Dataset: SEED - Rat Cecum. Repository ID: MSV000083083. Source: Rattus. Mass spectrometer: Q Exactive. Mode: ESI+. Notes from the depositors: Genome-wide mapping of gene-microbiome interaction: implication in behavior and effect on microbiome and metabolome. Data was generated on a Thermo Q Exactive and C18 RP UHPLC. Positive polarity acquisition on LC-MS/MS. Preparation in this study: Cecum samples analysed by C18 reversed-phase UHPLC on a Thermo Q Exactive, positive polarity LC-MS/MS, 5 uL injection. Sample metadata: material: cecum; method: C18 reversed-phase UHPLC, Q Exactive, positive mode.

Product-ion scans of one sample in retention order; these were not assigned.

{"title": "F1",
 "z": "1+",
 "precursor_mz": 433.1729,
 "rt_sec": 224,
 "peaks": [[433.169, 100], [376.592, 6], [257.524, 8], [198.706, 7], [91.911, 11], [87.382, 7], [54.726, 5], [54.522, 6]]}

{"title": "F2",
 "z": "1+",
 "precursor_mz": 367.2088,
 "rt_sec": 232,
 "peaks": [[367.210, 100], [71.931, 4]]}

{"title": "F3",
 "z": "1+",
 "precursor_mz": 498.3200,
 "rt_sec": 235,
 "peaks": [[462.305, 12], [434.327, 28], [402.392, 6], [398.307, 39], [380.295, 8], [337.255, 7], [305.666, 5], [128.018, 5], [126.022, 7], [108.048, 100], [101.050, 4], [98.060, 8], [90.037, 9], [84.055, 4], [64.969, 5]]}

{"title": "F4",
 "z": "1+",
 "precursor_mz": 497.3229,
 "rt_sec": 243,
 "peaks": [[497.325, 100], [432.311, 8], [402.423, 5], [363.694, 6], [108.048, 30], [98.060, 21], [75.026, 4], [59.920, 4]]}

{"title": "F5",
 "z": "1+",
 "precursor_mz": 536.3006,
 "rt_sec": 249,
 "peaks": [[536.301, 100], [376.903, 4], [314.944, 5], [128.070, 18], [118.932, 4], [111.918, 4], [74.062, 4], [64.083, 4], [54.904, 3]]}

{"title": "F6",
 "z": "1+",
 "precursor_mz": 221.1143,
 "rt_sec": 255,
 "peaks": [[221.115, 16], [187.051, 26], [178.046, 100], [169.041, 18]]}

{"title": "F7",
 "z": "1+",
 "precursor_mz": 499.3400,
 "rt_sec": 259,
 "peaks": [[499.344, 100], [464.973, 8], [400.263, 7], [244.170, 10], [220.824, 8], [144.081, 7], [76.993, 7], [65.922, 7]]}

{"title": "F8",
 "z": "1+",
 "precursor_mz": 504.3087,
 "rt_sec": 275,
 "peaks": [[504.311, 100], [445.205, 10], [440.314, 10], [387.941, 2], [178.228, 2], [91.911, 3]]}

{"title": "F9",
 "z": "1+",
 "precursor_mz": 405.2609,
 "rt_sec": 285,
 "peaks": [[405.261, 100], [310.345, 5], [256.755, 4], [240.044, 4], [233.192, 4], [213.071, 4], [137.046, 14], [122.087, 4], [72.016, 3], [63.945, 3], [59.075, 3]]}

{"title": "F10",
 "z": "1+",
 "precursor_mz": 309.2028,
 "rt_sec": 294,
 "peaks": [[309.202, 100], [287.127, 6], [257.118, 19], [227.109, 21], [193.089, 5], [167.089, 7], [122.064, 5], [97.942, 7]]}

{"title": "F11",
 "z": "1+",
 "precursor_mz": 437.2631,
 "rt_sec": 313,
 "peaks": [[437.262, 100], [318.044, 3], [199.148, 3], [189.164, 3], [173.131, 3], [164.104, 3], [133.102, 3], [121.101, 3], [120.921, 3], [119.085, 3], [109.101, 4], [54.995, 2]]}

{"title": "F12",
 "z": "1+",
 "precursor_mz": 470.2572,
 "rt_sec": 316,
 "peaks": [[448.243, 16], [447.241, 100], [429.229, 28], [80.948, 4]]}

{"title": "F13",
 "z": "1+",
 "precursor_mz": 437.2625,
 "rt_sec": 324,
 "peaks": [[437.259, 100], [419.299, 6], [201.164, 13], [199.147, 6], [189.164, 7], [185.132, 9], [183.116, 9], [175.148, 10], [174.192, 6], [173.133, 6], [159.117, 12], [147.117, 7], [145.101, 9], [141.942, 5], [133.102, 6], [123.081, 6], [121.101, 8], [119.086, 11], [109.101, 6], [107.086, 10], [95.086, 8], [81.070, 9]]}

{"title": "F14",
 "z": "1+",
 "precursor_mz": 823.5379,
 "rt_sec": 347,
 "peaks": [[449.256, 100], [431.247, 59], [413.234, 39], [111.908, 5], [91.914, 6], [91.909, 6], [65.883, 4]]}

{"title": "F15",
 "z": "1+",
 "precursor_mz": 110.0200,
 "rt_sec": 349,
 "peaks": [[96.009, 7], [87.004, 100], [77.999, 14], [67.054, 11]]}

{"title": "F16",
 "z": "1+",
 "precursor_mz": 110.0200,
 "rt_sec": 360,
 "peaks": [[96.009, 10], [87.004, 100], [77.999, 13], [67.054, 7]]}

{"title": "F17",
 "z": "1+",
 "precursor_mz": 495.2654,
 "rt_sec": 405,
 "peaks": [[455.317, 7], [450.235, 10], [449.235, 79], [432.228, 12], [431.223, 100], [413.212, 28], [411.195, 10], [54.927, 4]]}

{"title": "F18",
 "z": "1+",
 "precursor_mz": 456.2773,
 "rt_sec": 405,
 "peaks": [[452.275, 8], [451.272, 58], [434.267, 15], [433.263, 100], [415.250, 29], [350.194, 7], [132.877, 6], [80.948, 51], [76.025, 6]]}

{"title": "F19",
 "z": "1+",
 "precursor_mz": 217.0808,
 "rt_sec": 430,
 "peaks": [[217.082, 100], [151.860, 6], [101.065, 6], [90.977, 7], [80.948, 37]]}

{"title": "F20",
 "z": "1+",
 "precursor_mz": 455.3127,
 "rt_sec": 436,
 "peaks": [[455.312, 100], [355.260, 12], [342.869, 7], [299.983, 6], [296.921, 6], [192.875, 6], [191.011, 5], [74.073, 4], [61.966, 5]]}

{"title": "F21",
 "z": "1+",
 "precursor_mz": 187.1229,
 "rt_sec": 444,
 "peaks": [[187.123, 100], [145.980, 5], [140.157, 5], [126.115, 4], [122.964, 5], [110.116, 4], [88.022, 26], [83.085, 5], [56.965, 3]]}

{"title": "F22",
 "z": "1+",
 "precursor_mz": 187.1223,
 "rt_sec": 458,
 "peaks": [[187.123, 100], [164.029, 4], [150.825, 4], [146.983, 4], [145.101, 8], [122.964, 9], [88.022, 23]]}

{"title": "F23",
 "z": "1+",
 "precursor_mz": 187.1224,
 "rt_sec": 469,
 "peaks": [[187.123, 100], [145.980, 6], [140.968, 3], [122.964, 16], [88.022, 22], [83.086, 5]]}

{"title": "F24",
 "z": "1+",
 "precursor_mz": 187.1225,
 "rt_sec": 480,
 "peaks": [[187.123, 100], [122.965, 15], [99.023, 3], [88.022, 23]]}

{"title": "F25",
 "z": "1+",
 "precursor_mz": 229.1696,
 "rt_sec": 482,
 "peaks": [[229.170, 100], [52.979, 4]]}

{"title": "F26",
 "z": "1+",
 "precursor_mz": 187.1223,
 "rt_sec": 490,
 "peaks": [[187.123, 100], [161.022, 2], [154.954, 3], [137.847, 2], [132.951, 2], [122.964, 15], [88.022, 17], [83.085, 3], [75.937, 2]]}

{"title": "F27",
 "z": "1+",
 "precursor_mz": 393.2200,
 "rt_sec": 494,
 "peaks": [[347.189, 29], [329.177, 100], [327.160, 11], [311.165, 32], [309.149, 28], [307.133, 15], [152.807, 6], [150.158, 7], [114.118, 6]]}

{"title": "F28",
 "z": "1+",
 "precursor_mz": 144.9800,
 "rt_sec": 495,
 "peaks": [[121.966, 100], [103.955, 15], [62.929, 18]]}

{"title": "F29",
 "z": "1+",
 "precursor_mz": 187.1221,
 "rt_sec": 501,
 "peaks": [[187.122, 100], [154.954, 2], [122.964, 15], [90.888, 2], [88.022, 13], [83.086, 3], [60.068, 2]]}

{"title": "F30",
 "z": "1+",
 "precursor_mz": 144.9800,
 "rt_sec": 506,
 "peaks": [[144.982, 5], [121.966, 100], [103.955, 14], [62.929, 20]]}

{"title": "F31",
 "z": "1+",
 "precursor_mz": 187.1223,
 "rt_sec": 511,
 "peaks": [[187.122, 100], [122.964, 10], [99.990, 1], [95.947, 2], [88.021, 11], [83.085, 2]]}

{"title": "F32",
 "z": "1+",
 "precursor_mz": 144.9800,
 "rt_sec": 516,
 "peaks": [[144.982, 5], [121.966, 100], [103.955, 15], [62.929, 20]]}

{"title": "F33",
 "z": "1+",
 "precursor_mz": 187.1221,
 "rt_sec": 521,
 "peaks": [[187.122, 100], [145.980, 2], [122.964, 9], [90.056, 1], [88.022, 15], [83.085, 2]]}

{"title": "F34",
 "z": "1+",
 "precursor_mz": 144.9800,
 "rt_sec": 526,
 "peaks": [[144.982, 4], [121.966, 100], [103.955, 12], [62.929, 19]]}

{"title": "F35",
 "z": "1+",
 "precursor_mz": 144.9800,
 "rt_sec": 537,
 "peaks": [[121.966, 100], [103.955, 11], [62.929, 18]]}

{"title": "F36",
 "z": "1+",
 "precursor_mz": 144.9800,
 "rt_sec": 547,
 "peaks": [[121.966, 100], [103.955, 13], [62.929, 20]]}

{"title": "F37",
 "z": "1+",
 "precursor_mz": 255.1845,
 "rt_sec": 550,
 "peaks": [[255.185, 100], [221.890, 5], [184.163, 5]]}

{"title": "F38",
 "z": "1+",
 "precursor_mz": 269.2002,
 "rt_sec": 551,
 "peaks": [[269.201, 100], [224.244, 6], [184.889, 7]]}

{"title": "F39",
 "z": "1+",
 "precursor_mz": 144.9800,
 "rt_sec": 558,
 "peaks": [[121.966, 100], [103.955, 13], [62.929, 19]]}

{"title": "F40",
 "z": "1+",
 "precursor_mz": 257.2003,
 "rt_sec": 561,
 "peaks": [[257.200, 100], [89.999, 4], [63.892, 5]]}

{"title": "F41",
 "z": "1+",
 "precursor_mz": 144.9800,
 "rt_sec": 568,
 "peaks": [[144.982, 4], [121.966, 100], [103.955, 11], [62.929, 20]]}

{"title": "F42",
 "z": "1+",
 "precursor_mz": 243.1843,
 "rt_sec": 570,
 "peaks": [[243.185, 100], [240.766, 5], [156.856, 4], [146.112, 4], [118.098, 5], [102.009, 5], [75.932, 4]]}

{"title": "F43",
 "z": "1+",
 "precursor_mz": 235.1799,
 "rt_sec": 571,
 "peaks": [[235.180, 100], [176.143, 9]]}

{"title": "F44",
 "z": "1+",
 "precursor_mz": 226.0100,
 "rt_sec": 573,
 "peaks": [[196.932, 77], [165.941, 100], [100.000, 84], [97.044, 66], [81.930, 72], [69.070, 95], [54.905, 67]]}

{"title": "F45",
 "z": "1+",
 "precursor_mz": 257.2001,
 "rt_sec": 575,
 "peaks": [[257.201, 100], [250.251, 5], [198.870, 4], [144.176, 5]]}

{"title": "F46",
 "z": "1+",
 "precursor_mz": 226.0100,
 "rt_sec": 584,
 "peaks": [[132.054, 90], [78.877, 100], [64.994, 87]]}

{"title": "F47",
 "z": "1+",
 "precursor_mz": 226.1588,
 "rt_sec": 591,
 "peaks": [[226.160, 100], [181.102, 6], [138.092, 5]]}

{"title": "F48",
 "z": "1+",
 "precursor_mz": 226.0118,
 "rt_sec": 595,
 "peaks": [[91.054, 100], [59.062, 73]]}

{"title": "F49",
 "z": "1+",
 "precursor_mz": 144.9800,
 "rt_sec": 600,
 "peaks": [[144.982, 7], [121.966, 100], [103.955, 12], [62.929, 19]]}

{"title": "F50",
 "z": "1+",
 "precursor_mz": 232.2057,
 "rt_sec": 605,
 "peaks": [[232.206, 100], [155.023, 7]]}

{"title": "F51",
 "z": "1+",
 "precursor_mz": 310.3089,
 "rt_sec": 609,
 "peaks": [[310.308, 100], [264.990, 5], [246.977, 34], [225.100, 4], [198.998, 5], [155.872, 5], [142.955, 9], [136.033, 4]]}
